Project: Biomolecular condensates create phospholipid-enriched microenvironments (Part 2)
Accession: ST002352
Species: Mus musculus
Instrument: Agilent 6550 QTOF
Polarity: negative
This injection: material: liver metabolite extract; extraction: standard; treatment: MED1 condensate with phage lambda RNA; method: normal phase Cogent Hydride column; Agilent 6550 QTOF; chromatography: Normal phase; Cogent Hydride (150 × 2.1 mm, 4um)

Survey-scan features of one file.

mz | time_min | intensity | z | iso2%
202.946 | 9.59 | 1.4e4 | - | -
324.918 | 9.59 | 1.4e4 | - | -
413.021 | 9.59 | 1.3e4 | - | -
227.041 | 9.59 | 1.2e4 | - | -
290.100 | 9.59 | 1.1e4 | - | -
247.941 | 9.60 | 2.8e4 | - | -
247.058 | 9.60 | 2.2e4 | - | -
293.177 | 9.60 | 2.0e4 | - | -
220.989 | 9.60 | 2.0e4 | - | -
338.008 | 9.60 | 1.9e4 | - | -
276.995 | 9.60 | 1.7e4 | - | -
243.088 | 9.60 | 1.7e4 | - | -
335.902 | 9.60 | 1.6e4 | - | -
235.922 | 9.60 | 1.5e4 | - | -
331.025 | 9.60 | 1.3e4 | - | -
473.025 | 9.60 | 1.2e4 | - | -
435.083 | 9.60 | 1.2e4 | - | -
136.992 | 9.60 | 1.1e4 | - | -
272.925 | 9.60 | 1.1e4 | - | -
285.003 | 9.60 | 1.0e4 | - | -
186.975 | 9.62 | 4.4e4 | - | -
350.915 | 9.62 | 3.6e4 | - | -
313.065 | 9.62 | 3.2e4 | - | -
333.038 | 9.62 | 3.1e4 | - | -
283.264 | 9.62 | 2.9e4 | - | -
352.859 | 9.62 | 2.3e4 | - | -
170.992 | 9.62 | 2.2e4 | - | -
306.908 | 9.62 | 2.2e4 | - | -
373.009 | 9.62 | 2.1e4 | - | -
396.866 | 9.62 | 1.5e4 | - | -
294.988 | 9.62 | 1.5e4 | - | -
119.035 | 9.62 | 1.4e4 | - | -
208.935 | 9.62 | 1.3e4 | - | -
474.842 | 9.62 | 1.2e4 | - | -
412.825 | 9.62 | 1.1e4 | - | -
215.068 | 9.64 | 3.4e4 | - | -
157.062 | 9.64 | 3.3e4 | - | -
430.835 | 9.64 | 2.5e4 | - | -
176.057 | 9.64 | 2.1e4 | - | -
258.922 | 9.64 | 1.9e4 | - | -
39.004 | 9.64 | 1.7e4 | - | -
128.035 | 9.64 | 1.6e4 | - | -
447.030 | 9.64 | 1.4e4 | - | -
238.983 | 9.65 | 1.2e4 | - | -
653.108 | 9.69 | 2.7e4 | - | -
343.054 | 9.70 | 2.5e4 | - | -
365.065 | 9.73 | 4.7e4 | - | -
205.036 | 9.77 | 2.4e4 | - | -
659.079 | 9.77 | 2.4e4 | - | -
152.535 | 9.80 | 3.8e4 | - | -
651.114 | 9.80 | 3.5e4 | - | -
366.044 | 9.80 | 2.7e4 | - | -
635.143 | 9.80 | 2.6e4 | - | -
1034.992 | 9.80 | 2.1e4 | - | -
118.993 | 9.82 | 1.9e4 | - | -
171.074 | 9.82 | 1.8e4 | - | -
264.075 | 9.82 | 1.7e4 | - | -
405.108 | 9.84 | 4.2e4 | - | -
169.018 | 9.84 | 4.0e4 | - | -
194.990 | 9.84 | 1.8e4 | - | -
361.001 | 9.85 | 2.2e4 | - | -
488.029 | 9.85 | 2.0e4 | - | -
215.067 | 9.85 | 1.9e4 | - | -
359.038 | 9.87 | 4.2e4 | - | -
311.902 | 9.87 | 3.0e4 | - | -
294.993 | 9.87 | 2.8e4 | - | -
339.050 | 9.87 | 2.6e4 | - | -
321.039 | 9.87 | 2.5e4 | - | -
98.957 | 9.87 | 2.4e4 | - | -
312.900 | 9.87 | 2.3e4 | - | -
340.044 | 9.87 | 2.0e4 | - | -
322.035 | 9.87 | 1.8e4 | - | -
342.004 | 9.87 | 1.7e4 | - | -
336.050 | 9.88 | 3.2e4 | - | -
360.036 | 9.88 | 2.2e4 | - | -
185.057 | 9.92 | 2.3e4 | - | -
636.120 | 9.92 | 2.0e4 | - | -
128.035 | 9.93 | 4.3e4 | - | -
102.056 | 9.93 | 3.0e4 | - | -
329.039 | 9.95 | 4.6e4 | - | -
294.092 | 9.95 | 4.2e4 | - | -
447.036 | 9.95 | 2.5e4 | - | -
621.132 | 9.97 | 3.7e4 | - | -
289.068 | 9.97 | 3.5e4 | - | -
123.044 | 9.97 | 3.5e4 | - | -
639.094 | 9.97 | 2.5e4 | - | -
104.035 | 10.00 | 3.3e4 | - | -
638.110 | 10.05 | 3.6e4 | - | -
603.188 | 10.07 | 3.8e4 | - | -
202.120 | 10.07 | 3.6e4 | - | -
144.547 | 10.08 | 2.7e4 | - | -
272.089 | 10.10 | 2.9e4 | - | -
634.127 | 10.15 | 4.8e4 | - | -
314.995 | 10.16 | 4.0e4 | - | -
203.067 | 10.16 | 3.3e4 | - | -
292.946 | 10.16 | 2.7e4 | - | -
190.036 | 10.16 | 2.4e4 | - | -
186.974 | 10.16 | 2.3e4 | - | -
162.983 | 10.16 | 2.3e4 | - | -
316.044 | 10.18 | 2.9e4 | - | -
